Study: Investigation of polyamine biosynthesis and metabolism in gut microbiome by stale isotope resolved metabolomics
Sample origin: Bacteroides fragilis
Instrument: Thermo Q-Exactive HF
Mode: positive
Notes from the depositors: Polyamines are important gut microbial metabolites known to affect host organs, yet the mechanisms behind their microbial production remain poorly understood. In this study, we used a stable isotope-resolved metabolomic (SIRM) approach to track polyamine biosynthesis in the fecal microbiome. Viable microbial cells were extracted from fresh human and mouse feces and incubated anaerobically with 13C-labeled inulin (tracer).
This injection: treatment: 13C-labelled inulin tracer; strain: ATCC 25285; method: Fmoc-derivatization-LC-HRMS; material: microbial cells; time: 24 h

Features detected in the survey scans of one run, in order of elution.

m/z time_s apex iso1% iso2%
211.0572 463 2.6e6 31 -
256.2635 463 2.5e6 22 -
220.0624 463 2.1e6 23 -
627.4004 463 1.3e6 43 30
414.1515 463 1.1e6 43 -
252.5939 464 2.8e6 42 -
106.0502 464 2.8e6 - -
164.0553 464 1.8e6 - -
304.8693 464 1.2e6 - -
264.6037 465 1.2e6 - -
298.1440 465 8.4e5 - -
98.5125 465 3.4e6 - -
182.0545 465 3.1e6 25 -
367.1231 465 2.0e6 23 -
332.1044 465 1.9e6 47 -
202.5677 465 7.9e5 - -
411.1913 466 4.8e6 28 -
569.3948 466 3.7e6 38 19
344.1073 466 2.9e6 18 -
368.0807 466 1.6e6 27 -
385.1490 466 1.4e6 34 -
591.2071 466 1.4e6 36 -
364.1156 466 8.3e5 - -
174.0657 466 7.9e5 - -
191.0597 466 6.7e6 20 -
303.1015 466 2.1e6 38 -
179.5518 466 1.6e6 - -
88.0236 466 1.5e6 - -
286.2980 466 1.1e6 - -
192.1383 466 1.0e6 - -
226.0624 466 9.8e5 - -
106.0502 467 3.8e6 - -
306.1100 467 3.1e6 20 -
268.2635 467 2.6e6 21 -
108.5368 467 8.2e5 - -
312.2896 467 8.0e5 32 -
310.0910 468 8.8e5 55 -
290.2874 468 6.0e6 22 9
680.4263 468 1.3e6 - -
397.1069 468 1.2e6 - -
